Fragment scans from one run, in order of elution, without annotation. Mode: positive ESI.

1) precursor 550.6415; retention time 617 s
mzs = [133.1001, 137.0540, 145.1016, 159.1117, 171.1205, 173.1309, 181.1042, 184.0740, 237.1110, 295.1463, 299.0592, 547.3631]
intensities = [1000, 348, 599, 337, 711, 508, 353, 487, 337, 342, 380, 412]

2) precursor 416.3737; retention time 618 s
mzs = [122.0724, 123.0790, 137.0599, 150.0674, 151.0742, 152.0791, 164.0813, 177.0895, 191.1046, 192.1087]
intensities = [65, 94, 41, 236, 1000, 188, 46, 37, 153, 55]

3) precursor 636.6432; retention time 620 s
mzs = [197.0849, 211.0975, 237.1159, 250.2529, 251.0887, 252.2659, 253.1318, 264.2699, 265.2727, 266.2783, 268.2644, 268.2961, 282.2793, 368.3836, 381.1476, 601.6053, 616.6327, 618.5846, 620.6080, 634.1537, 634.4145, 635.1309]
intensities = [41, 72, 52, 97, 46, 137, 37, 1000, 117, 67, 47, 65, 145, 42, 42, 37, 48, 40, 42, 37, 52, 57]

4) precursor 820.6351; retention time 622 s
mzs = [86.0955, 89.0583, 104.1039, 146.9783, 184.0717, 185.0762, 235.1554, 255.1367, 267.1255, 366.2177, 745.4812, 755.5509, 761.5354, 816.5925, 817.5886, 818.6417, 820.6228]
intensities = [64, 48, 55, 104, 1000, 124, 54, 59, 58, 46, 54, 59, 68, 51, 58, 55, 164]

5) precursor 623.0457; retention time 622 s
mzs = [289.9408, 329.9572, 331.9518, 351.9617, 353.9541, 393.9718, 413.9807, 415.9746, 455.9864, 457.9857, 475.9910, 477.9874, 478.9851, 540.0061, 541.0110, 558.0156]
intensities = [49, 49, 104, 80, 77, 217, 110, 123, 127, 82, 187, 328, 66, 1000, 120, 282]

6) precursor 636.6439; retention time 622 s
mzs = [121.0991, 250.2510, 251.1258, 252.2674, 253.2630, 264.2676, 265.2723, 266.2847, 268.2596, 268.3002, 282.2790, 284.2894, 293.1328, 351.1900, 545.4240, 577.2978, 618.6150, 619.6119, 634.1427]
intensities = [36, 141, 32, 86, 34, 1000, 132, 65, 86, 119, 93, 49, 33, 38, 31, 32, 52, 45, 37]

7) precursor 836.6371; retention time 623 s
mzs = [184.0729, 185.0779, 649.5195, 650.5198, 773.5015, 775.5443, 832.5809, 833.5881, 833.6448, 834.5970, 834.6724]
intensities = [1000, 137, 56, 59, 43, 37, 71, 117, 40, 227, 158]

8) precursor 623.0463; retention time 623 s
mzs = [125.9919, 289.9422, 311.9460, 331.9544, 351.9598, 373.9645, 393.9704, 413.9739, 415.9737, 455.9872, 475.9962, 477.9899, 540.0062, 541.0084, 558.0162]
intensities = [54, 63, 50, 108, 82, 60, 165, 146, 71, 177, 161, 401, 1000, 113, 305]

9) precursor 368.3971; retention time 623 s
mzs = [71.0830, 83.0847, 88.0758, 95.0832, 102.0911, 114.0903, 116.1058, 121.1007, 123.0403, 130.1188, 214.2153, 256.2608]
intensities = [221, 517, 397, 270, 1000, 240, 378, 251, 243, 255, 277, 243]

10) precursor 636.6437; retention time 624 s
mzs = [121.1008, 184.0732, 238.2529, 250.2492, 252.2686, 264.2678, 265.2701, 266.2786, 268.2590, 268.2993, 282.2780, 283.2849, 354.3665, 365.1888, 617.6423, 618.6124, 619.6111]
intensities = [37, 53, 52, 246, 53, 1000, 262, 62, 57, 146, 187, 32, 39, 72, 32, 108, 54]

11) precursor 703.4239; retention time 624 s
mzs = [165.0896, 184.0732, 185.0792, 279.1584, 355.0692, 363.1829, 385.1748, 387.2027, 483.2250, 646.3672, 647.3534, 671.3810, 672.3859, 673.3898, 685.3939, 686.4095, 701.3978, 701.5388]
intensities = [88, 1000, 76, 58, 90, 70, 52, 54, 114, 59, 83, 489, 183, 71, 88, 56, 90, 84]

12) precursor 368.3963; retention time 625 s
mzs = [71.0491, 81.0698, 83.0508, 83.0824, 84.0808, 88.0744, 95.0850, 98.1051, 102.0920, 107.0853, 111.0794, 116.1048, 130.1239, 149.1291, 186.1834, 237.1115, 256.2753, 270.2778]
intensities = [365, 237, 180, 208, 237, 1000, 259, 202, 404, 254, 555, 616, 228, 191, 171, 362, 254, 202]

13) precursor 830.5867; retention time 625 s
mzs = [86.0967, 146.9808, 177.0865, 184.0729, 185.0758, 625.5175, 647.5017, 648.5038, 648.5630, 649.5181, 659.6067, 771.4965, 772.4973, 773.5013, 774.5907, 776.5916, 827.6813, 828.5483]
intensities = [85, 207, 44, 1000, 49, 68, 547, 137, 57, 137, 65, 544, 173, 164, 41, 56, 49, 53]

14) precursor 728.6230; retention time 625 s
mzs = [123.0430, 184.0739, 185.0765, 252.2660, 264.2685, 265.2677, 367.2113, 530.5327, 548.5396, 683.4117, 685.4438, 686.4398, 711.5900]
intensities = [36, 1000, 42, 31, 96, 44, 34, 50, 35, 31, 169, 86, 32]

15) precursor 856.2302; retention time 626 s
mzs = [103.0767, 184.0741, 223.0649, 299.0628, 343.0191, 355.0732, 356.0700, 357.0685, 358.0713, 361.0288, 371.0970, 372.1005, 373.1005, 374.0957, 429.0934, 431.0890, 432.0871, 448.1159, 797.5319, 798.5076, 852.6913, 854.5626]
intensities = [196, 1000, 470, 161, 442, 679, 585, 479, 297, 180, 262, 398, 257, 259, 213, 385, 127, 207, 154, 165, 158, 132]

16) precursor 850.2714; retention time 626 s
mzs = [184.0714, 196.0830, 221.0812, 223.0671, 266.9975, 281.0495, 282.0534, 295.1530, 297.0809, 299.0625, 300.0618, 305.9773, 341.0222, 342.0238, 343.0215, 355.0712, 356.0724, 357.0669, 359.0295, 360.0287, 361.0177, 371.1019, 372.1028, 373.0993, 374.1019, 415.0397, 429.0888, 430.0902, 445.1208, 446.1236, 447.1220, 790.5806]
intensities = [138, 61, 83, 188, 56, 101, 55, 84, 155, 289, 118, 75, 191, 61, 70, 1000, 226, 421, 283, 62, 129, 396, 254, 101, 60, 60, 256, 246, 94, 96, 115, 71]

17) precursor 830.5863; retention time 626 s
mzs = [86.0958, 123.0429, 146.9828, 184.0720, 295.1434, 317.2036, 438.2077, 625.5291, 627.5298, 647.5045, 648.5027, 648.5625, 649.5159, 650.5170, 771.4974, 772.4934, 772.5533, 773.5068, 774.5172, 829.0403]
intensities = [148, 63, 199, 1000, 56, 49, 49, 69, 57, 209, 205, 56, 124, 65, 222, 195, 70, 158, 122, 51]

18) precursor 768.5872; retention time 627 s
mzs = [86.0970, 117.9588, 119.0861, 137.0551, 184.0721, 185.0754, 187.1118, 193.0884, 260.1632, 304.1306, 341.3067, 342.3021, 361.2767, 412.9200, 425.2232, 623.4913, 624.5062, 627.5342, 628.5379, 629.5547, 765.5173, 768.5948]
intensities = [56, 34, 36, 40, 1000, 137, 44, 36, 32, 31, 33, 33, 40, 34, 34, 34, 60, 174, 90, 90, 32, 114]

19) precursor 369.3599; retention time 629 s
mzs = [67.0541, 69.0703, 79.0538, 81.0695, 83.0854, 91.0537, 93.0697, 95.0851, 97.1003, 105.0698, 107.0849, 109.1009, 119.0855, 120.0905, 121.1006, 123.1158, 131.0833, 133.1004, 135.1164, 136.1199, 145.1006, 147.1162, 148.1195, 149.1322, 159.1155, 161.1320, 162.1348, 163.1467, 173.1321, 175.1472, 187.1456, 189.1630, 201.1628, 215.1792, 229.1964, 259.2425]
intensities = [145, 85, 138, 466, 183, 290, 364, 699, 133, 592, 375, 746, 454, 72, 271, 231, 99, 589, 516, 80, 148, 1000, 172, 240, 161, 766, 126, 75, 119, 272, 92, 84, 114, 172, 91, 74]

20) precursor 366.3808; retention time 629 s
mzs = [67.0527, 79.0547, 81.0695, 83.0854, 91.0543, 93.0696, 95.0852, 97.0998, 102.0936, 105.0694, 106.0739, 107.0853, 109.1010, 111.1161, 117.0687, 119.0853, 121.1002, 123.1156, 133.1006, 135.1162, 145.1006, 147.1166, 149.1337, 159.1169, 161.1310, 163.1468, 173.1333, 175.1480, 187.1483, 189.1636, 201.1629, 203.1800, 215.1785, 217.1942, 229.1945, 259.2415]
intensities = [53, 92, 192, 137, 150, 135, 572, 51, 42, 411, 43, 260, 418, 46, 48, 367, 170, 167, 349, 364, 163, 1000, 146, 83, 580, 79, 93, 191, 73, 115, 107, 78, 123, 65, 71, 44]

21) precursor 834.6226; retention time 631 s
mzs = [184.0726, 185.0765, 832.5810]
intensities = [1000, 41, 42]

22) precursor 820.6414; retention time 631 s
mzs = [151.0811, 184.0735, 185.0761, 191.1785, 223.0963, 745.4760, 757.5185, 817.6195]
intensities = [51, 1000, 143, 60, 54, 36, 64, 38]

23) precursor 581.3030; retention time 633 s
mzs = [177.0903, 186.0610, 237.1083, 251.1190, 266.2800, 295.1113, 312.3289, 361.2435, 429.3744, 452.3627, 453.3674, 454.3682, 491.2265, 533.3428, 579.3318]
intensities = [34, 94, 34, 55, 62, 41, 53, 35, 35, 1000, 340, 42, 44, 47, 69]

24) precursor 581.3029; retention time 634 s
mzs = [112.0860, 123.0412, 124.0902, 181.0807, 186.0647, 209.0775, 211.0924, 223.0937, 235.1328, 266.2824, 267.2911, 277.1355, 295.1574, 411.1343, 452.2402, 452.3128, 452.3613, 453.3665, 454.3616, 561.5864, 578.6570, 579.3335]
intensities = [42, 46, 35, 44, 47, 37, 36, 64, 66, 107, 65, 50, 41, 35, 46, 39, 1000, 309, 91, 53, 47, 62]

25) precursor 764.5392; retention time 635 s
mzs = [131.0854, 137.0598, 184.0736, 342.3097, 354.2803, 379.1831, 599.5029, 623.5036, 624.5012, 625.5137, 627.5347, 761.5925, 762.5081, 762.5986]
intensities = [72, 80, 1000, 74, 133, 56, 60, 993, 500, 82, 172, 85, 66, 63]

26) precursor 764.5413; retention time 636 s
mzs = [95.0852, 120.9671, 164.0013, 184.0720, 185.0754, 295.1497, 326.7134, 385.2661, 398.1837, 455.2335, 621.4698, 623.5024, 624.5054, 625.5107, 627.5372, 637.4784, 761.5886, 762.5017]
intensities = [49, 52, 102, 796, 80, 57, 40, 67, 42, 39, 49, 1000, 332, 154, 76, 42, 86, 41]

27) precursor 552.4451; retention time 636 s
mzs = [90.9762, 95.0858, 115.9595, 121.1009, 145.0997, 147.1116, 159.1161, 163.1440, 165.0565, 171.1172, 179.0648, 181.0833, 209.0729, 221.1158, 235.1341, 239.1854, 251.1225, 251.1772, 265.1352, 277.1432, 293.1365, 295.1581, 345.2259, 460.3694, 497.2781, 550.6262]
intensities = [49, 61, 66, 68, 68, 73, 56, 61, 65, 48, 51, 51, 51, 94, 54, 46, 74, 55, 45, 53, 47, 48, 70, 54, 56, 1000]

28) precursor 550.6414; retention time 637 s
mzs = [109.0996, 143.0856, 180.1160, 193.0791, 195.0981, 221.1083, 277.1467, 298.3468, 363.1775, 390.3007, 460.3801, 491.3699]
intensities = [594, 604, 624, 812, 960, 604, 970, 793, 960, 663, 624, 1000]

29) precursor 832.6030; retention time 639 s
mzs = [86.0957, 146.9804, 184.0730, 185.0741, 217.0508, 295.1560, 626.5303, 647.5037, 648.4968, 649.5203, 650.5191, 771.4950, 772.4954, 773.5107, 774.5167, 775.5209, 776.5924, 829.4312, 830.5653, 830.7971]
intensities = [80, 239, 1000, 50, 41, 53, 82, 370, 229, 403, 189, 312, 66, 203, 187, 55, 63, 73, 654, 49]

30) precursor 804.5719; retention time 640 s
mzs = [86.0949, 146.9798, 184.0721, 185.0777, 599.4993, 621.4857, 622.4878, 625.5194, 626.5208, 637.4767, 745.4803, 746.4764, 749.5112]
intensities = [36, 179, 1000, 36, 37, 175, 68, 47, 34, 73, 155, 89, 92]

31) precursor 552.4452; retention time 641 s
mzs = [117.0704, 119.0868, 121.1007, 123.0420, 123.1163, 131.0845, 133.1010, 143.0853, 145.0991, 146.1024, 147.1150, 169.1015, 171.1123, 173.1335, 175.1451, 177.0883, 177.1610, 185.1294, 189.1628, 197.1287, 199.1455, 201.1623, 209.1307, 211.1445, 223.1485, 253.1054, 260.1556, 265.1989, 269.2201, 307.1217, 309.1682, 386.2978, 439.2405, 460.3810, 550.3284, 550.6292]
intensities = [89, 156, 136, 111, 73, 122, 91, 64, 81, 62, 77, 55, 59, 142, 73, 73, 52, 50, 69, 57, 122, 64, 51, 66, 48, 55, 49, 89, 56, 60, 73, 49, 60, 75, 50, 1000]

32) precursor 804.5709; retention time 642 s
mzs = [86.0956, 146.9803, 184.0726, 185.0741, 599.5081, 621.4844, 622.4941, 625.5191, 637.4736, 745.4763, 746.4839, 747.4830, 749.5114]
intensities = [67, 140, 1000, 50, 37, 164, 100, 75, 45, 131, 41, 32, 112]

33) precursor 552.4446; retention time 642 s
mzs = [119.0869, 123.0415, 133.1030, 145.0985, 147.1181, 157.1010, 159.1177, 163.0711, 169.1004, 171.1173, 177.0850, 185.1412, 197.1327, 209.0772, 237.0810, 237.1064, 251.1241, 307.1939, 309.1307, 329.1682, 346.2683, 450.2506, 493.2870, 550.3508, 550.6292]
intensities = [53, 68, 82, 44, 50, 78, 55, 47, 51, 47, 75, 64, 103, 118, 45, 59, 54, 61, 56, 48, 45, 47, 44, 44, 1000]

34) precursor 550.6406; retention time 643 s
mzs = [105.0689, 115.9626, 123.0389, 184.8924, 221.1235, 293.1334, 323.1469, 495.2639, 547.3552]
intensities = [655, 538, 1000, 765, 504, 782, 924, 723, 773]

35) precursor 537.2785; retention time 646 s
mzs = [109.1036, 123.0423, 163.0719, 193.0845, 209.0729, 223.0917, 237.1113, 247.0932, 251.0902, 251.1233, 252.2682, 264.2661, 265.2691, 282.2786, 283.2806, 295.1442, 307.1505, 311.1451, 351.1450, 353.1935, 363.1738, 379.1668, 389.2449, 391.2155, 477.2729, 535.3288]
intensities = [49, 57, 84, 61, 43, 51, 63, 44, 48, 46, 136, 1000, 164, 174, 45, 74, 61, 102, 53, 50, 48, 45, 65, 49, 66, 69]

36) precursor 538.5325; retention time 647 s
mzs = [123.0388, 236.2338, 252.2689, 264.2684, 265.2702, 282.2791, 283.2830]
intensities = [48, 39, 147, 1000, 171, 216, 66]

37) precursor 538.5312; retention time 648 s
mzs = [123.0407, 236.2378, 237.1080, 252.2652, 253.2705, 256.2639, 264.2682, 265.2718, 266.2749, 282.2797, 293.1367, 311.1075, 341.1594, 497.2949, 520.5248, 536.6176]
intensities = [64, 75, 52, 86, 62, 84, 1000, 248, 31, 281, 45, 31, 31, 30, 35, 53]

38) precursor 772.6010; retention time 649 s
mzs = [184.0735, 185.0763, 194.0869, 237.1078, 277.1753, 316.2066, 385.2709, 395.2080, 439.2209, 768.5550, 769.6739, 770.5142]
intensities = [1000, 90, 73, 78, 59, 59, 200, 76, 58, 52, 57, 80]

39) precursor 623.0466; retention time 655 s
mzs = [123.0414, 179.1036, 181.0803, 195.0996, 236.1349, 280.1669, 290.9333, 309.1631, 323.1466, 331.9582, 335.1528, 351.1421, 351.1807, 353.9501, 371.9712, 375.2053, 393.9731, 410.1842, 413.9837, 453.2250, 455.2526, 455.9791, 475.9932, 477.9873, 478.9821, 519.9921, 540.0070, 541.0175, 558.0149, 560.0070, 620.4122, 621.3382]
intensities = [98, 61, 55, 49, 48, 52, 53, 61, 70, 83, 65, 81, 57, 81, 56, 64, 176, 58, 87, 52, 81, 94, 210, 304, 64, 56, 1000, 134, 306, 51, 55, 53]

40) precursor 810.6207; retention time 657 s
mzs = [146.9808, 184.0730, 185.0771, 625.5191, 626.5220, 639.4976, 640.4990, 749.5116, 808.5849]
intensities = [65, 1000, 41, 58, 34, 78, 39, 80, 146]

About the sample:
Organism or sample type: Homo sapiens
Instrument: maXis
Sample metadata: clinical group: inflammatory bowel disease; material: blood serum
Title: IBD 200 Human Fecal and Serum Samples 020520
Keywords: human, fecal, IBD
